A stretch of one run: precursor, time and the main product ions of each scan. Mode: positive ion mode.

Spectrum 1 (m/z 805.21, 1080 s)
# ABUNDANT (50-100%)
413.07, 414.07
# LESS ABUNDANT (10-50%)
656.14, 759.06
# LOW ABUNDANCE (0-10%)
300.69, 301.46, 446.16, 534.24, 590.96, 648.28, 655.24, 659.30, 671.46, 692.91, 743.87, 757.44, 767.90, 786.67

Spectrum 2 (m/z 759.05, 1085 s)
# ABUNDANT (50-100%)
298.53, 502.74
# LESS ABUNDANT (10-50%)
266.90, 280.94, 282.46, 299.46, 312.58, 344.72, 358.57, 414.77, 428.88, 503.73
# LOW ABUNDANCE (0-10%)
357.84, 359.49, 372.60, 415.80, 429.79, 446.29

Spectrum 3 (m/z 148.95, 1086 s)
# ABUNDANT (50-100%)
116.58, 134.63
# LESS ABUNDANT (10-50%)
104.85
# LOW ABUNDANCE (0-10%)
102.85, 117.41, 129.99, 130.92, 133.38, 148.59

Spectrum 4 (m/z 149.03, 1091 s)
# ABUNDANT (50-100%)
116.70
# LESS ABUNDANT (10-50%)
116.00, 134.51
# LOW ABUNDANCE (0-10%)
105.08, 106.80, 118.51

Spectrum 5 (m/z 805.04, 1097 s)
# ABUNDANT (50-100%)
413.12, 414.12
# LESS ABUNDANT (10-50%)
805.18
# LOW ABUNDANCE (0-10%)
301.63, 308.96, 310.69, 351.35, 444.69, 491.37, 514.13, 678.58, 692.21, 694.76, 747.18, 748.09, 759.02, 765.56, 786.75

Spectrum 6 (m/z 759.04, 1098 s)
# ABUNDANT (50-100%)
298.55
# LESS ABUNDANT (10-50%)
266.87, 281.02, 282.38, 299.63, 312.66, 358.59, 414.83, 428.76, 502.74
# LOW ABUNDANCE (0-10%)
297.87, 344.69, 355.00, 357.63, 372.77, 429.88, 445.95, 503.77

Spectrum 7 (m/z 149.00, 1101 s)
# ABUNDANT (50-100%)
116.70
# LESS ABUNDANT (10-50%)
134.46
# LOW ABUNDANCE (0-10%)
101.73, 102.47, 114.50, 115.75, 130.02

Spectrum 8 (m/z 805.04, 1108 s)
# ABUNDANT (50-100%)
413.05, 414.09
# LESS ABUNDANT (10-50%)
370.20
# LOW ABUNDANCE (0-10%)
386.86, 431.62, 492.33, 587.96, 642.23, 674.44, 759.15, 785.82, 787.18, 805.36

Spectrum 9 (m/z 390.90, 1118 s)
# ABUNDANT (50-100%)
148.97
# LESS ABUNDANT (10-50%)
166.74, 278.75
# LOW ABUNDANCE (0-10%)
112.61, 259.94, 260.55

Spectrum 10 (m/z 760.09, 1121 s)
# ABUNDANT (50-100%)
298.52
# LESS ABUNDANT (10-50%)
266.90, 280.86, 281.96, 282.73, 299.65, 300.61, 312.62, 358.56, 359.53, 360.57, 428.71, 429.71, 502.68, 503.75, 504.80
# LOW ABUNDANCE (0-10%)
372.59, 430.79

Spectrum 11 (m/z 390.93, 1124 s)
# ABUNDANT (50-100%)
149.00, 166.77, 278.69
# LESS ABUNDANT (10-50%)
260.40
# LOW ABUNDANCE (0-10%)
180.85

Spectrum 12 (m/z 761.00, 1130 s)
# ABUNDANT (50-100%)
298.58, 299.64, 300.54, 504.78
# LESS ABUNDANT (10-50%)
266.92, 281.13, 282.18, 282.97, 284.76, 312.46, 358.48, 360.52, 414.87, 428.86, 429.96, 430.84, 502.80, 503.85

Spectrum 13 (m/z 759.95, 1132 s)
# ABUNDANT (50-100%)
298.57, 502.79
# LESS ABUNDANT (10-50%)
266.99, 281.01, 282.09, 299.57, 300.53, 312.62, 313.64, 358.45, 359.65, 372.79, 414.65, 415.78, 428.96, 429.84, 503.79, 504.83

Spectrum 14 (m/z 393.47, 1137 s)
# ABUNDANT (50-100%)
148.95, 149.97, 166.77, 279.77, 280.75
# LESS ABUNDANT (10-50%)
113.43, 151.11, 167.78, 168.73, 260.67, 261.66, 262.56, 278.63, 393.27
# LOW ABUNDANCE (0-10%)
163.94, 180.68, 365.96, 391.90

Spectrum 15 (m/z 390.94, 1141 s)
# ABUNDANT (50-100%)
149.00, 278.73
# LESS ABUNDANT (10-50%)
166.76, 260.43
# LOW ABUNDANCE (0-10%)
163.01

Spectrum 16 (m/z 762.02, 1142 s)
# ABUNDANT (50-100%)
298.55, 299.76, 300.61, 360.39, 504.81
# LESS ABUNDANT (10-50%)
267.70, 280.91, 282.24, 301.49, 312.57, 314.66, 358.97, 429.75, 430.84, 431.96, 502.91, 505.66, 730.03

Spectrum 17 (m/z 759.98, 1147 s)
# ABUNDANT (50-100%)
298.41
# LESS ABUNDANT (10-50%)
266.87, 280.90, 299.52, 312.61, 313.70, 358.63, 360.44, 373.64, 414.77, 428.86, 429.78, 502.73, 503.80, 504.87
# LOW ABUNDANCE (0-10%)
282.22, 345.77, 359.31

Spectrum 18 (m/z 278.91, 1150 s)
# ABUNDANT (50-100%)
166.69
# LESS ABUNDANT (10-50%)
104.89, 148.94, 204.69, 246.89
# LOW ABUNDANCE (0-10%)
138.78, 149.72, 198.57, 216.23, 220.50, 261.07

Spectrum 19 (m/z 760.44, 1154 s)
# ABUNDANT (50-100%)
298.65
# LESS ABUNDANT (10-50%)
280.98, 282.92, 298.02, 299.57, 300.52, 313.93, 346.42, 354.79, 358.44, 359.47, 360.63, 428.78, 429.91, 502.84, 504.06, 504.85, 683.19

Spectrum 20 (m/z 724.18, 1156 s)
# ABUNDANT (50-100%)
381.24, 612.72, 705.02, 710.82
# LESS ABUNDANT (10-50%)
479.68, 575.70, 639.75, 642.18, 648.41, 660.92, 664.01, 687.26, 691.41, 706.45
# LOW ABUNDANCE (0-10%)
460.11, 685.79, 698.21

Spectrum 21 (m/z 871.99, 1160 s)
# ABUNDANT (50-100%)
502.44, 630.95, 700.09, 762.00, 786.31, 821.38
# LESS ABUNDANT (10-50%)
426.41, 479.92, 622.98, 628.40, 712.59, 734.82, 743.78, 773.28, 809.88, 813.46, 820.74, 853.91

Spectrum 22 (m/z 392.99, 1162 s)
# ABUNDANT (50-100%)
148.98, 279.73
# LESS ABUNDANT (10-50%)
150.00, 166.80, 167.78, 261.50, 278.72
# LOW ABUNDANCE (0-10%)
150.86, 163.02, 165.93, 180.72, 181.71, 260.57, 280.75

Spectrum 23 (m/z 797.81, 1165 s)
# ABUNDANT (50-100%)
782.98
# LESS ABUNDANT (10-50%)
386.04, 407.17, 685.03, 754.51

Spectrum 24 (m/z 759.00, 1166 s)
# ABUNDANT (50-100%)
298.51, 502.76
# LESS ABUNDANT (10-50%)
266.88, 280.95, 282.48, 358.43, 414.85, 428.85
# LOW ABUNDANCE (0-10%)
296.72, 312.55, 324.86, 344.52, 354.85, 355.94, 372.39, 429.88, 446.41, 503.80

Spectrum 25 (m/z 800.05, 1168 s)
# ABUNDANT (50-100%)
320.03, 532.07, 574.05
# LESS ABUNDANT (10-50%)
536.28, 551.91, 570.94, 577.44, 624.94, 694.09, 698.04, 711.33, 724.19, 740.28, 753.87, 754.60, 761.20, 787.09
# LOW ABUNDANCE (0-10%)
756.77

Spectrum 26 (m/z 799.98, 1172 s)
# ABUNDANT (50-100%)
440.05, 479.70, 541.04, 653.48, 733.10
# LESS ABUNDANT (10-50%)
441.07, 531.31, 548.05, 635.07, 686.02, 761.68, 779.19, 783.41
# LOW ABUNDANCE (0-10%)
555.59, 731.50, 764.60, 776.88

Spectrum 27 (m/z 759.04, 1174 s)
# ABUNDANT (50-100%)
298.53
# LESS ABUNDANT (10-50%)
266.72, 280.98, 282.47, 312.62, 358.45, 428.85, 502.77
# LOW ABUNDANCE (0-10%)
248.93, 297.39, 299.63, 340.99, 342.29, 344.49, 354.88, 372.49, 414.93, 503.82

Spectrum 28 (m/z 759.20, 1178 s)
# ABUNDANT (50-100%)
298.57
# LESS ABUNDANT (10-50%)
266.94, 280.92, 282.70, 299.53, 312.54, 354.81, 358.56, 414.82, 428.88, 429.81, 502.24, 502.91, 503.76
# LOW ABUNDANCE (0-10%)
297.91, 359.64, 416.05, 461.52

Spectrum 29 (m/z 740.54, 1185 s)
# ABUNDANT (50-100%)
386.01, 722.65, 730.59
# LESS ABUNDANT (10-50%)
368.69, 382.78, 411.32, 487.06, 545.50, 569.37, 612.08, 619.41, 639.08, 655.15, 660.71, 695.70, 733.60
# LOW ABUNDANCE (0-10%)
467.29, 547.72

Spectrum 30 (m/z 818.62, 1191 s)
# ABUNDANT (50-100%)
621.36, 713.00
# LESS ABUNDANT (10-50%)
328.89, 354.78, 398.02, 445.67, 486.78, 513.35, 549.43, 589.13, 604.90, 646.91, 727.04, 774.39, 800.48
# LOW ABUNDANCE (0-10%)
427.82, 557.28, 801.14

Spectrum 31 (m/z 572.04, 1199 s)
# ABUNDANT (50-100%)
214.38, 341.12, 349.25, 372.51, 423.06, 487.31, 507.28, 554.27
# LESS ABUNDANT (10-50%)
295.97, 355.42, 419.19, 457.21, 479.92, 486.18, 495.41, 511.31, 522.76, 525.38

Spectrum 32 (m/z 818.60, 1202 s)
# ABUNDANT (50-100%)
402.81, 738.48, 745.28, 771.06
# LESS ABUNDANT (10-50%)
328.93, 396.92, 519.74, 570.29, 601.79, 718.66, 748.30, 755.12, 818.27
# LOW ABUNDANCE (0-10%)
428.72, 672.21, 692.63, 786.08, 818.97

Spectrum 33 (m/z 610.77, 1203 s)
# ABUNDANT (50-100%)
284.76, 354.88, 386.32
# LESS ABUNDANT (10-50%)
251.66, 252.65, 267.96, 281.00, 281.87, 282.81, 298.67, 355.91, 387.69, 414.90, 488.50, 510.23, 538.07, 576.78
# LOW ABUNDANCE (0-10%)
428.84

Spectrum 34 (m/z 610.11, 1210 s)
# ABUNDANT (50-100%)
269.15, 298.82, 354.80, 370.66, 386.89
# LESS ABUNDANT (10-50%)
267.36, 280.64, 284.43, 312.86, 372.64, 409.07, 438.14, 520.86
# LOW ABUNDANCE (0-10%)
489.10, 593.89, 610.31

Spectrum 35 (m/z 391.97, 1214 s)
# ABUNDANT (50-100%)
148.97, 166.77, 278.75
# LESS ABUNDANT (10-50%)
260.51
# LOW ABUNDANCE (0-10%)
112.64, 149.98, 279.80

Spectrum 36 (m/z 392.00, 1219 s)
# ABUNDANT (50-100%)
148.97, 278.73
# LESS ABUNDANT (10-50%)
166.71, 260.54
# LOW ABUNDANCE (0-10%)
112.65, 180.71, 259.17

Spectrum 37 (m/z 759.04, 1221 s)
# ABUNDANT (50-100%)
298.66
# LESS ABUNDANT (10-50%)
266.81, 280.97, 298.01, 312.64, 344.64, 358.44, 414.83, 428.83, 502.83
# LOW ABUNDANCE (0-10%)
264.97, 296.73, 299.55, 325.00, 354.75, 359.61, 429.79, 503.88

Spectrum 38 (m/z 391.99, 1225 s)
# ABUNDANT (50-100%)
148.96, 278.76
# LESS ABUNDANT (10-50%)
166.72, 260.49
# LOW ABUNDANCE (0-10%)
149.88, 180.70, 278.02

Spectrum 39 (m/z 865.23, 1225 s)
# ABUNDANT (50-100%)
475.02, 491.83
# LESS ABUNDANT (10-50%)
312.10, 334.73, 352.38, 362.72, 375.35, 380.36, 505.75, 506.45, 798.21, 829.17, 865.54
# LOW ABUNDANCE (0-10%)
281.62, 322.43, 508.70, 645.02, 806.12

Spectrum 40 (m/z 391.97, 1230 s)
# ABUNDANT (50-100%)
148.98, 166.74, 278.72
# LESS ABUNDANT (10-50%)
260.55
# LOW ABUNDANCE (0-10%)
163.00, 180.80

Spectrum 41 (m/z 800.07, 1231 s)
# ABUNDANT (50-100%)
243.64, 380.67, 427.54, 440.17, 604.52, 641.49, 686.43, 687.23, 768.04
# LESS ABUNDANT (10-50%)
248.87, 323.71, 661.36, 663.11, 670.07, 672.19, 704.80, 706.19, 763.06

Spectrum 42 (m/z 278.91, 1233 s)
# ABUNDANT (50-100%)
166.72
# LESS ABUNDANT (10-50%)
148.92, 204.61
# LOW ABUNDANCE (0-10%)
159.70, 222.00, 234.79, 260.76

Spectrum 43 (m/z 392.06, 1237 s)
# ABUNDANT (50-100%)
149.00, 166.75, 278.68
# LESS ABUNDANT (10-50%)
259.88, 260.58
# LOW ABUNDANCE (0-10%)
112.58, 150.07, 167.91, 180.67, 279.88

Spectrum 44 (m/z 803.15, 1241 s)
# ABUNDANT (50-100%)
729.34
# LESS ABUNDANT (10-50%)
398.46, 412.98, 533.69, 654.87, 661.76, 689.21, 713.37, 772.35, 785.19, 786.14
# LOW ABUNDANCE (0-10%)
803.31

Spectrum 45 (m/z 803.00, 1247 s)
# ABUNDANT (50-100%)
504.39
# LESS ABUNDANT (10-50%)
533.30, 649.16, 659.13, 698.72, 729.04, 740.23, 761.40, 779.91, 802.91
# LOW ABUNDANCE (0-10%)
653.45, 671.14, 701.94

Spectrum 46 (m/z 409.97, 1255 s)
# ABUNDANT (50-100%)
369.38
# LESS ABUNDANT (10-50%)
242.14, 253.45, 296.81, 306.61, 314.21, 320.75, 352.76, 359.49, 360.95, 362.26, 362.88, 370.13, 395.36
# LOW ABUNDANCE (0-10%)
250.42, 318.16, 377.05, 391.65

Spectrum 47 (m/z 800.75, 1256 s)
# ABUNDANT (50-100%)
399.69, 441.39, 613.94, 765.62, 781.99
# LESS ABUNDANT (10-50%)
369.04, 428.34, 445.99, 459.81, 522.93, 539.40, 561.81, 606.44, 664.63, 683.41, 755.87, 772.23, 793.60

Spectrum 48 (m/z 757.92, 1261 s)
# ABUNDANT (50-100%)
502.80
# LESS ABUNDANT (10-50%)
266.65, 280.97, 284.73, 298.38, 324.89, 326.65, 358.35, 372.69, 428.59, 534.52, 644.96, 660.09, 665.41, 710.77, 758.06
# LOW ABUNDANCE (0-10%)
532.73, 553.43

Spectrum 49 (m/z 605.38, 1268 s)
# ABUNDANT (50-100%)
425.53, 493.16, 549.22, 595.00
# LESS ABUNDANT (10-50%)
257.49, 313.61, 362.41, 447.00, 482.89, 596.03
# LOW ABUNDANCE (0-10%)
329.16, 353.79, 369.57, 418.34, 426.16, 493.93, 514.08, 594.32

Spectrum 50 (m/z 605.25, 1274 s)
# ABUNDANT (50-100%)
549.13, 595.03
# LESS ABUNDANT (10-50%)
313.53, 369.65, 370.73, 425.62, 478.36, 482.90, 493.02
# LOW ABUNDANCE (0-10%)
352.46, 363.17, 380.87, 384.35, 410.14, 464.42, 481.53, 491.20, 493.79

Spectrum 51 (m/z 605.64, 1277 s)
# ABUNDANT (50-100%)
493.36, 549.27, 595.05
# LESS ABUNDANT (10-50%)
369.60, 370.28, 425.95, 482.90, 595.97
# LOW ABUNDANCE (0-10%)
241.77, 361.80, 379.00, 381.15, 410.20, 417.29, 426.78, 437.27, 513.71, 514.38

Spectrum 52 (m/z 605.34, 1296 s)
# ABUNDANT (50-100%)
595.01
# LESS ABUNDANT (10-50%)
313.47, 369.64, 410.33, 418.56, 425.61, 482.96, 493.19, 549.29
# LOW ABUNDANCE (0-10%)
278.75, 306.60, 351.88, 362.43, 426.22, 436.92, 440.84, 478.72, 596.03

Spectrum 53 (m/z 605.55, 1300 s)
# ABUNDANT (50-100%)
595.00
# LESS ABUNDANT (10-50%)
306.60, 369.71, 425.49, 482.92, 493.15, 549.31, 596.00
# LOW ABUNDANCE (0-10%)
250.55, 313.73, 353.95, 410.19, 417.80, 427.77, 436.80, 499.38, 550.33, 594.23

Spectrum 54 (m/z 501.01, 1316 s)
# ABUNDANT (50-100%)
313.30, 388.49, 465.65, 466.38
# LESS ABUNDANT (10-50%)
272.82, 275.57, 276.84, 289.66, 441.32, 483.02, 484.11, 501.12
# LOW ABUNDANCE (0-10%)
295.16, 361.01

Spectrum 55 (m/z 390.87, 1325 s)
# ABUNDANT (50-100%)
149.00, 278.70
# LESS ABUNDANT (10-50%)
166.76, 260.50
# LOW ABUNDANCE (0-10%)
112.60, 162.97, 180.77

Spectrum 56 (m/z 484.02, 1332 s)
# ABUNDANT (50-100%)
466.08
# LESS ABUNDANT (10-50%)
371.04, 371.75
# LOW ABUNDANCE (0-10%)
361.18, 372.84, 421.79, 465.15, 467.01

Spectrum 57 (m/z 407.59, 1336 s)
# ABUNDANT (50-100%)
148.85, 278.51, 389.02
# LESS ABUNDANT (10-50%)
128.74, 166.74, 276.52
# LOW ABUNDANCE (0-10%)
275.86

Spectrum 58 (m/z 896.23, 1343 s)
# ABUNDANT (50-100%)
766.23, 784.25
# LESS ABUNDANT (10-50%)
523.10, 654.25
# LOW ABUNDANCE (0-10%)
523.91, 537.24, 551.69, 667.91, 672.12, 812.75

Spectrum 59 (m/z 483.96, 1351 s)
# ABUNDANT (50-100%)
426.04, 466.08
# LESS ABUNDANT (10-50%)
394.42, 455.55
# LOW ABUNDANCE (0-10%)
276.57, 373.85, 388.91, 409.93

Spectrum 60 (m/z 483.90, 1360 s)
# ABUNDANT (50-100%)
466.00, 483.57
# LESS ABUNDANT (10-50%)
227.29, 350.77, 353.22, 402.65, 434.11, 448.89, 482.16
# LOW ABUNDANCE (0-10%)
373.88

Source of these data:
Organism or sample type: Pseudomonas aeruginosa
Mass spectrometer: LCQ Advantage
Study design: Pseudomonas aeruginosa PA14 was grown with or without the bile acid taurolithocholic acid (TLCA) to see how it alters specialized metabolism. Extracts were separated into fractions A-G and analysed by tandem MS, with media-only and media plus TLCA controls.
Sample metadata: strain: PA14; treatment: taurolithocholic acid (TLCA)
Project: Biofilm inhibitor taurolithocholic acid alters colony morphology, specialized metabolism, and virulence of Pseudomonas aeruginosa
Accession: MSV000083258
